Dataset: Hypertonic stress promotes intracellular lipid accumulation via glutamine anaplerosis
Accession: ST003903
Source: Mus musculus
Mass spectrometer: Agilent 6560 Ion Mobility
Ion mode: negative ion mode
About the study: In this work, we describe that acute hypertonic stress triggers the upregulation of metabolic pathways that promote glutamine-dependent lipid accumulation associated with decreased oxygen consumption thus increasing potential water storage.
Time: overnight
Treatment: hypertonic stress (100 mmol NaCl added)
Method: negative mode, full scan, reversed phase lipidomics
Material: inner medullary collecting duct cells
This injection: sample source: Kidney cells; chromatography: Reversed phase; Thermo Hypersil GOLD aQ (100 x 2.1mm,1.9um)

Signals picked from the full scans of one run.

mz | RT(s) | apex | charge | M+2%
635.5616 | 669 | 6.1e4 | 1 | -
819.5162 | 669 | 5.5e4 | 1 | -
738.5079 | 669 | 3.8e4 | 1 | -
762.5062 | 669 | 3.6e4 | 1 | -
679.5850 | 669 | 2.5e4 | - | -
745.5032 | 670 | 3.6e6 | 1 | 11
795.5186 | 670 | 4.3e5 | 1 | -
769.5030 | 670 | 3.3e5 | 1 | -
821.5340 | 670 | 3.2e5 | 1 | 16
722.4978 | 670 | 2.2e5 | 1 | 12
531.3506 | 670 | 1.8e5 | 1 | 9
113.0608 | 670 | 6.2e4 | - | -
783.5227 | 670 | 5.2e4 | 1 | -
325.1847 | 670 | 4.5e4 | - | -
311.1688 | 670 | 4.5e4 | - | -
739.4636 | 670 | 4.4e4 | 1 | -
530.3537 | 670 | 4.4e4 | - | -
185.0281 | 670 | 3.9e4 | - | -
421.1891 | 670 | 3.0e4 | - | -
718.4789 | 670 | 2.8e4 | - | -
693.5971 | 670 | 2.8e4 | 1 | -
757.4958 | 670 | 2.7e4 | - | -
797.5322 | 671 | 2.6e5 | - | -
505.3513 | 671 | 1.4e5 | 1 | 8
173.0455 | 671 | 6.3e4 | - | -
847.5475 | 671 | 5.0e4 | - | -
782.5331 | 671 | 4.4e4 | - | -
710.4762 | 671 | 4.3e4 | 1 | -
776.5443 | 671 | 3.5e4 | 1 | -
479.3521 | 671 | 3.4e4 | 1 | -
504.3545 | 671 | 3.4e4 | - | -
764.5229 | 671 | 3.0e4 | 1 | -
245.1027 | 671 | 2.8e4 | - | -
771.5188 | 672 | 1.1e6 | 1 | 13
798.5318 | 672 | 2.7e5 | 1 | 13
112.9854 | 672 | 2.1e5 | - | -
831.5029 | 672 | 1.6e5 | 1 | 20
731.4870 | 672 | 8.0e4 | 1 | 17
473.2821 | 672 | 6.8e4 | 1 | -
874.5614 | 672 | 3.7e4 | 1 | -
765.4849 | 672 | 3.0e4 | - | -
785.5375 | 672 | 2.7e4 | - | -
907.5340 | 673 | 1.2e5 | 1 | 22
551.5031 | 673 | 3.9e4 | 1 | -
719.5337 | 674 | 1.8e5 | 1 | 12
165.0191 | 676 | 3.3e4 | - | -
1354.7838 | 679 | 4.8e4 | 1 | 31
745.5503 | 681 | 7.0e5 | 1 | 12
736.4921 | 686 | 1.9e5 | 1 | 13
748.5141 | 687 | 9.4e5 | 1 | 12
778.5142 | 687 | 2.1e5 | 1 | 16
857.5188 | 689 | 5.6e5 | 1 | 16
824.5447 | 689 | 2.5e5 | 1 | -
807.5025 | 689 | 1.2e5 | 1 | 13
821.5336 | 689 | 5.5e4 | - | -
742.5473 | 689 | 5.3e4 | 1 | -
718.4812 | 690 | 4.8e4 | - | -
774.5298 | 692 | 1.4e6 | 1 | 12
842.5202 | 692 | 2.7e4 | 1 | -
549.5251 | 693 | 1.0e5 | 1 | -
797.5338 | 694 | 1.4e5 | - | -
883.5348 | 695 | 9.8e5 | 1 | 16
833.5185 | 695 | 2.7e5 | 1 | 15
744.4974 | 695 | 3.9e4 | - | -
808.5472 | 695 | 3.8e4 | 1 | 21
686.4767 | 698 | 1.2e5 | 1 | -
365.3427 | 698 | 4.2e4 | 1 | -
719.4883 | 699 | 1.3e5 | 1 | -
760.4950 | 700 | 1.3e5 | 1 | -
762.5097 | 702 | 9.5e4 | 1 | -
754.5026 | 702 | 6.2e4 | 1 | 17
745.5035 | 703 | 1.8e6 | 1 | -
813.4903 | 703 | 3.2e4 | 1 | -
795.5183 | 703 | 3.0e4 | 1 | -
847.5486 | 703 | 2.6e4 | - | -
786.5123 | 704 | 4.7e4 | 1 | -
845.5191 | 705 | 2.6e4 | 1 | -
736.5097 | 706 | 5.9e4 | 1 | -
780.5194 | 707 | 3.7e4 | 1 | 71
823.5490 | 708 | 4.4e4 | - | -
313.0783 | 710 | 3.3e4 | 1 | -
733.5503 | 712 | 3.0e5 | 1 | 11
694.4817 | 712 | 1.3e5 | 1 | -
732.4849 | 713 | 8.7e4 | 1 | 14
771.5188 | 714 | 7.2e5 | 1 | -
747.5183 | 714 | 4.6e5 | - | -
579.5355 | 714 | 5.5e4 | - | -
828.5632 | 717 | 1.3e6 | 1 | 12
758.5006 | 717 | 7.8e4 | - | -
896.5552 | 717 | 2.6e4 | 1 | 35
850.5610 | 718 | 8.3e5 | 1 | 15
871.5349 | 718 | 4.4e4 | 1 | -
708.5186 | 719 | 6.0e4 | 1 | 13
784.5477 | 719 | 5.8e4 | 1 | -
1109.6943 | 720 | 6.8e4 | 1 | 23
1063.6893 | 720 | 3.1e4 | 1 | -
876.5762 | 721 | 3.7e5 | 1 | 17
773.5344 | 722 | 1.6e6 | - | -
762.5136 | 722 | 5.0e5 | 1 | -
736.4929 | 722 | 2.2e5 | 1 | -
843.5390 | 722 | 1.6e5 | 1 | 14
554.4792 | 722 | 1.0e5 | 1 | -
869.5549 | 725 | 4.2e5 | 1 | 16
847.5353 | 725 | 3.1e4 | 1 | -
800.5462 | 726 | 5.2e5 | 1 | -
788.5321 | 726 | 3.1e5 | 1 | 15
580.4953 | 727 | 2.4e5 | 1 | 10
740.5471 | 728 | 6.0e6 | 1 | 10
739.5396 | 728 | 3.3e5 | - | -
1482.0982 | 728 | 1.4e5 | 1 | 41
909.5494 | 728 | 1.1e5 | 1 | -
808.5408 | 728 | 1.0e5 | 1 | -
1515.0849 | 728 | 5.3e4 | 1 | 45
1462.0499 | 728 | 3.5e4 | 1 | 49
720.4980 | 729 | 6.9e5 | 1 | 13
767.5008 | 729 | 4.0e4 | 1 | -
712.4923 | 730 | 7.6e4 | 1 | -
746.5134 | 732 | 2.7e5 | - | -
734.5347 | 732 | 1.4e5 | 1 | 13
759.5168 | 732 | 9.0e4 | - | -
661.5207 | 732 | 5.2e4 | 1 | -
473.4005 | 732 | 4.4e4 | 1 | -
793.5178 | 732 | 4.0e4 | - | -
822.5646 | 732 | 2.6e4 | - | -
859.5359 | 734 | 1.3e6 | 1 | 14
927.5234 | 734 | 2.8e4 | 1 | -
810.5657 | 735 | 1.9e5 | 1 | 17
762.5317 | 735 | 5.0e4 | - | -
760.5476 | 736 | 1.2e5 | 1 | -
732.5037 | 736 | 2.8e4 | - | -
836.5813 | 737 | 1.0e5 | 1 | -
723.5160 | 737 | 4.3e4 | 1 | -
819.5367 | 737 | 4.1e4 | - | -
894.5486 | 737 | 3.4e4 | - | -
826.5617 | 738 | 2.0e6 | 1 | 15
1532.0918 | 738 | 4.5e4 | 1 | -
818.5192 | 738 | 3.5e4 | - | -
750.5303 | 739 | 2.1e6 | 1 | 11
852.5769 | 739 | 7.9e5 | 1 | 16
878.5912 | 740 | 9.1e4 | 1 | 23
1482.0805 | 740 | 8.5e4 | 1 | 44
1558.1057 | 740 | 7.7e4 | 1 | -
663.5361 | 740 | 4.0e4 | 1 | 16
776.5454 | 741 | 6.7e6 | 1 | 11
1508.0911 | 741 | 1.7e5 | 1 | 45
844.5333 | 741 | 7.1e4 | - | -
1584.1207 | 741 | 4.1e4 | 1 | -
1529.1247 | 741 | 3.3e4 | 1 | -
738.5087 | 742 | 8.0e5 | 1 | -
799.5500 | 742 | 3.9e5 | - | -
1453.1017 | 742 | 4.5e4 | 1 | 42
1470.0556 | 742 | 4.3e4 | 1 | -
708.4978 | 742 | 3.4e4 | 1 | -
1555.1388 | 742 | 2.7e4 | 1 | 60
1479.1107 | 743 | 2.7e5 | 1 | 43
1441.0741 | 743 | 4.0e4 | 1 | 47
747.5665 | 744 | 6.5e6 | 1 | 10
1450.1301 | 744 | 1.8e5 | 1 | 41
687.5445 | 744 | 1.1e5 | 1 | -
825.5660 | 744 | 7.8e4 | - | -
815.5539 | 744 | 6.8e4 | 1 | 15
809.5181 | 744 | 6.5e4 | - | -
1496.0618 | 744 | 3.4e4 | 1 | -
911.5653 | 745 | 2.0e5 | 1 | 17
834.5643 | 745 | 1.4e5 | - | -
1617.0942 | 745 | 8.5e4 | 1 | -
885.5506 | 746 | 7.8e6 | 1 | 14
688.4926 | 746 | 3.0e5 | 1 | 11
1588.1157 | 746 | 1.3e5 | 1 | 52
1505.1218 | 746 | 1.3e5 | 1 | 45
1485.1983 | 746 | 6.7e4 | 1 | 43
787.5526 | 746 | 4.9e4 | - | -
1467.0889 | 746 | 3.9e4 | 1 | 49
782.6386 | 747 | 1.5e6 | 1 | 12
764.5244 | 747 | 7.4e5 | 1 | 14
1643.1095 | 747 | 7.6e4 | 1 | 60
1514.1807 | 747 | 4.2e4 | 1 | -
1623.1861 | 747 | 4.1e4 | 1 | 51
953.5365 | 747 | 3.0e4 | 1 | 19
1538.1074 | 747 | 2.7e4 | 1 | 49
835.5356 | 748 | 1.2e6 | 1 | 13
781.6315 | 748 | 6.2e4 | - | -
1540.1947 | 748 | 3.9e4 | 1 | 49
744.5631 | 749 | 2.4e5 | 1 | -
1449.0786 | 749 | 7.0e4 | - | -
860.5759 | 749 | 4.8e4 | - | -
1633.0683 | 749 | 3.9e4 | 1 | 58
1484.1500 | 749 | 3.5e4 | - | -
746.5136 | 750 | 3.2e6 | - | -
1494.0333 | 750 | 3.5e4 | 1 | -
814.5015 | 750 | 3.2e4 | - | -
698.5570 | 750 | 2.7e4 | 1 | -
1478.0585 | 751 | 1.1e5 | - | -
1504.0733 | 751 | 1.1e5 | 1 | -
716.5191 | 751 | 1.0e5 | 1 | -
1619.1053 | 751 | 5.1e4 | - | -
1446.0543 | 751 | 3.4e4 | 1 | 49
824.5801 | 752 | 2.7e4 | - | -
861.5506 | 753 | 1.5e6 | 1 | 14
772.5292 | 753 | 8.6e5 | - | -
1593.0955 | 753 | 5.8e4 | 1 | -
747.5194 | 754 | 2.5e6 | - | -
568.4949 | 754 | 2.1e5 | 1 | 8
1534.1051 | 754 | 1.7e5 | 1 | 45
1530.0899 | 754 | 3.5e4 | 1 | -
1620.1187 | 755 | 4.2e4 | - | -
1481.0774 | 755 | 3.8e4 | - | -
802.5610 | 756 | 4.7e6 | 1 | 12
1560.1200 | 756 | 9.6e4 | 1 | 51
1506.0905 | 757 | 9.3e4 | 1 | -
870.5482 | 757 | 6.1e4 | - | -
784.5447 | 757 | 4.6e4 | 1 | -
1595.1386 | 757 | 4.4e4 | 1 | -
814.5629 | 757 | 3.8e4 | - | -
1568.1200 | 757 | 3.0e4 | 1 | -
836.5816 | 758 | 9.0e5 | 1 | -
677.5516 | 758 | 3.8e4 | 1 | -
1586.1326 | 758 | 3.2e4 | 1 | -
714.5084 | 759 | 5.7e5 | 1 | -
862.5867 | 760 | 4.9e5 | 1 | 16
1532.1028 | 760 | 4.8e4 | 1 | -
840.5780 | 760 | 3.3e4 | 1 | -
773.5350 | 761 | 8.4e5 | - | -
774.5424 | 761 | 7.1e5 | - | -
696.4977 | 761 | 3.0e5 | 1 | -
165.0405 | 761 | 2.9e4 | - | -
873.5504 | 762 | 2.5e5 | 1 | 16
897.5802 | 764 | 2.8e4 | 1 | 63
828.5767 | 765 | 1.1e6 | 1 | 14
760.5269 | 765 | 8.1e5 | 1 | 13
845.5525 | 766 | 7.7e4 | 1 | 17
911.5651 | 766 | 4.3e4 | 1 | -
810.5636 | 767 | 8.8e5 | 1 | -
787.5467 | 767 | 1.4e5 | - | -
816.5179 | 768 | 2.8e4 | 1 | -
1514.1169 | 769 | 4.2e4 | 1 | -
1563.1626 | 769 | 3.6e4 | 1 | -
1529.1441 | 769 | 3.3e4 | - | -
722.5138 | 771 | 6.3e6 | 1 | -
748.5295 | 771 | 2.6e6 | 1 | -
1475.1178 | 771 | 3.9e5 | 1 | 42
1446.0318 | 771 | 1.2e5 | 1 | 46
1472.0479 | 771 | 1.0e5 | 1 | 51
737.5822 | 771 | 6.9e4 | 1 | 13
752.5293 | 771 | 4.9e4 | - | -
751.5820 | 771 | 3.5e4 | - | -
1498.0650 | 771 | 3.4e4 | 1 | -
797.6052 | 772 | 8.8e6 | 1 | 11
796.5983 | 772 | 4.4e5 | - | -
775.5483 | 772 | 3.0e5 | - | -
1550.2087 | 772 | 2.8e5 | 1 | 42
1501.1330 | 772 | 1.6e5 | 1 | 48
1555.1634 | 772 | 4.8e4 | 1 | -
1513.1245 | 772 | 3.3e4 | - | -
1549.1996 | 772 | 3.2e4 | - | -
734.5340 | 773 | 1.3e5 | 1 | -
865.5935 | 773 | 8.4e4 | 1 | -
1581.1729 | 773 | 3.3e4 | 1 | 55
1462.1541 | 773 | 2.6e4 | 1 | 39
709.5520 | 774 | 3.5e5 | 1 | 10
1640.1667 | 774 | 3.4e4 | 1 | 52
801.5659 | 775 | 3.3e5 | - | -
702.5089 | 775 | 4.3e4 | 1 | -
1543.1459 | 775 | 3.8e4 | - | -
1611.0853 | 775 | 2.5e4 | 1 | -
790.5566 | 776 | 5.2e5 | 1 | -
1614.1493 | 776 | 5.2e4 | 1 | 47
1504.1441 | 776 | 4.0e4 | - | -
849.5580 | 776 | 3.7e4 | 1 | 18
1425.0956 | 776 | 3.0e4 | 1 | -
861.5506 | 777 | 1.8e6 | 1 | 14
878.5916 | 777 | 1.9e5 | 1 | -
871.5704 | 777 | 1.5e5 | 1 | -
663.5730 | 777 | 5.0e4 | 1 | -
672.4979 | 778 | 5.8e5 | 1 | -
816.5765 | 778 | 3.0e5 | 1 | 15
786.5325 | 778 | 2.8e5 | 1 | -
1565.1828 | 778 | 4.4e4 | 1 | 47
1591.1990 | 778 | 3.9e4 | 1 | 48
1516.1109 | 778 | 3.4e4 | 1 | -
750.5443 | 779 | 1.2e6 | 1 | 13
728.5252 | 779 | 5.9e4 | 1 | 17
1544.1441 | 779 | 4.3e4 | 1 | -
812.5818 | 780 | 2.0e6 | 1 | 13
724.5288 | 780 | 1.1e6 | 1 | 11
1518.1219 | 780 | 5.1e4 | 1 | 51
1492.1060 | 780 | 3.5e4 | 1 | 60
1466.0917 | 780 | 2.5e4 | 1 | -
838.5975 | 781 | 1.7e6 | 1 | 15
864.6120 | 781 | 3.0e5 | 1 | 18
821.5519 | 781 | 1.0e5 | 1 | 17
795.5310 | 781 | 7.9e4 | 1 | -
591.5721 | 781 | 6.5e4 | 1 | 19
1606.1741 | 781 | 3.1e4 | 1 | 63
906.5862 | 781 | 2.7e4 | 1 | -
648.4971 | 782 | 3.2e4 | 1 | 66
1442.0906 | 783 | 2.6e4 | 1 | 41
582.5111 | 784 | 3.1e6 | 1 | 8
736.5501 | 784 | 8.7e5 | 1 | 11
913.5811 | 784 | 2.3e5 | 1 | 17
536.5052 | 784 | 2.1e5 | 1 | 8
847.5702 | 784 | 1.0e5 | 1 | -
827.5829 | 784 | 4.9e4 | - | -
1531.1468 | 784 | 2.9e4 | 1 | 31
674.5124 | 785 | 2.4e5 | 1 | 14
599.5006 | 785 | 5.7e4 | 1 | -
165.0192 | 785 | 3.7e4 | - | -
572.4819 | 785 | 3.7e4 | 1 | 38
1546.1406 | 786 | 2.5e4 | 1 | -
740.5241 | 787 | 3.5e5 | 1 | -
698.5134 | 787 | 3.5e5 | 1 | -
700.5274 | 787 | 1.6e5 | - | -
608.5265 | 787 | 3.6e4 | 1 | -
1579.1150 | 787 | 2.6e4 | 1 | -
887.5663 | 788 | 5.6e6 | 1 | 15
1605.1299 | 788 | 9.4e4 | 1 | 46
710.5136 | 788 | 8.8e4 | 1 | -
955.5526 | 788 | 7.0e4 | 1 | 17
622.5862 | 789 | 2.5e4 | 1 | -
862.5926 | 791 | 3.0e4 | - | -
621.5825 | 792 | 5.8e4 | - | -
1410.8463 | 792 | 5.6e4 | 1 | 37
666.5098 | 792 | 3.3e4 | 1 | -
701.5285 | 793 | 8.5e4 | 1 | 24
762.5661 | 794 | 3.4e6 | 1 | 12
880.6074 | 794 | 3.2e5 | 1 | 17
792.5554 | 794 | 2.5e5 | 1 | 19
875.5666 | 794 | 1.0e5 | 1 | 18
1480.1284 | 794 | 5.8e4 | 1 | -
842.5925 | 794 | 5.0e4 | 1 | 23
854.5926 | 795 | 1.1e6 | 1 | 16
788.5817 | 795 | 1.0e6 | 1 | 14
581.5266 | 795 | 6.6e4 | - | -
834.5283 | 795 | 5.8e4 | 1 | -
1572.1545 | 795 | 3.9e4 | 1 | 79
1576.1369 | 795 | 3.7e4 | 1 | 61
1506.1427 | 795 | 3.6e4 | 1 | -
826.5949 | 795 | 3.5e4 | - | -
766.5401 | 796 | 4.5e6 | 1 | 12
733.5471 | 796 | 1.8e5 | 1 | 13
1484.1041 | 796 | 1.2e5 | 1 | 47
1534.0930 | 796 | 7.2e4 | 1 | -
837.5520 | 796 | 7.0e4 | - | -
1510.1187 | 796 | 5.5e4 | 1 | -
800.5773 | 796 | 3.9e4 | - | -
1598.1663 | 796 | 2.7e4 | 1 | -
759.5628 | 797 | 6.5e4 | - | -
1614.1666 | 797 | 4.8e4 | 1 | -
1500.1007 | 797 | 3.4e4 | 1 | -
1496.1216 | 797 | 2.9e4 | 1 | 47
778.5613 | 798 | 1.0e6 | 1 | 12
1526.1168 | 798 | 2.9e5 | 1 | 47
1522.1412 | 798 | 1.8e5 | 1 | 46
1548.1560 | 798 | 9.8e4 | 1 | 45
901.5814 | 798 | 5.8e4 | 1 | 17
1552.1316 | 798 | 5.5e4 | 1 | 55
886.6076 | 798 | 2.8e4 | - | -
1538.1366 | 800 | 1.2e5 | 1 | 49
872.5637 | 800 | 1.0e5 | - | -
804.5777 | 801 | 1.5e7 | 1 | 12
863.5665 | 801 | 1.3e6 | 1 | 15
1564.1540 | 801 | 8.8e5 | 1 | 49
1623.1416 | 801 | 9.2e4 | 1 | 51
873.5777 | 801 | 5.9e4 | - | -
1476.1004 | 802 | 2.3e5 | 1 | 44
716.5244 | 803 | 2.0e6 | 1 | 10
774.5450 | 803 | 4.9e5 | - | -
584.5259 | 803 | 6.8e4 | 1 | -
1534.1204 | 803 | 5.0e4 | 1 | -
1590.1689 | 804 | 5.1e5 | 1 | 49
1502.1156 | 804 | 2.2e5 | 1 | 48
1649.1563 | 805 | 4.9e4 | 1 | 56
686.5131 | 805 | 4.8e4 | 1 | -
830.5925 | 806 | 6.1e6 | 1 | 13
742.5400 | 806 | 1.7e6 | 1 | 15
775.5503 | 806 | 5.5e5 | - | -
775.5920 | 806 | 3.4e5 | - | -
1616.1828 | 806 | 1.4e5 | 1 | 51
1529.1331 | 806 | 8.7e4 | 1 | -
664.5134 | 806 | 5.5e4 | 1 | -
1561.1536 | 806 | 3.1e4 | - | -
1536.1389 | 807 | 6.3e4 | - | -
898.5789 | 807 | 6.2e4 | 1 | 19
1327.0775 | 808 | 7.5e4 | - | -
801.6082 | 808 | 6.1e4 | - | -
1318.0672 | 809 | 2.9e4 | 1 | -
1326.0721 | 809 | 2.7e4 | - | -
596.5320 | 810 | 2.5e7 | - | -
1382.1192 | 810 | 6.0e5 | 1 | 42
1356.1035 | 810 | 5.0e5 | 1 | 39
1294.0666 | 810 | 3.6e5 | 1 | 39
1314.0909 | 810 | 2.9e4 | 1 | 46
1302.0721 | 811 | 4.0e5 | 1 | 40
1268.0509 | 811 | 2.2e5 | 1 | 35
1328.0867 | 811 | 1.7e5 | 1 | 46
1148.0531 | 811 | 1.0e5 | 1 | 32
597.5321 | 812 | 2.3e7 | 1 | 4
550.5213 | 812 | 3.8e6 | 1 | 7
248.9727 | 812 | 1.7e5 | 1 | -
1276.0563 | 813 | 3.9e5 | 1 | 40
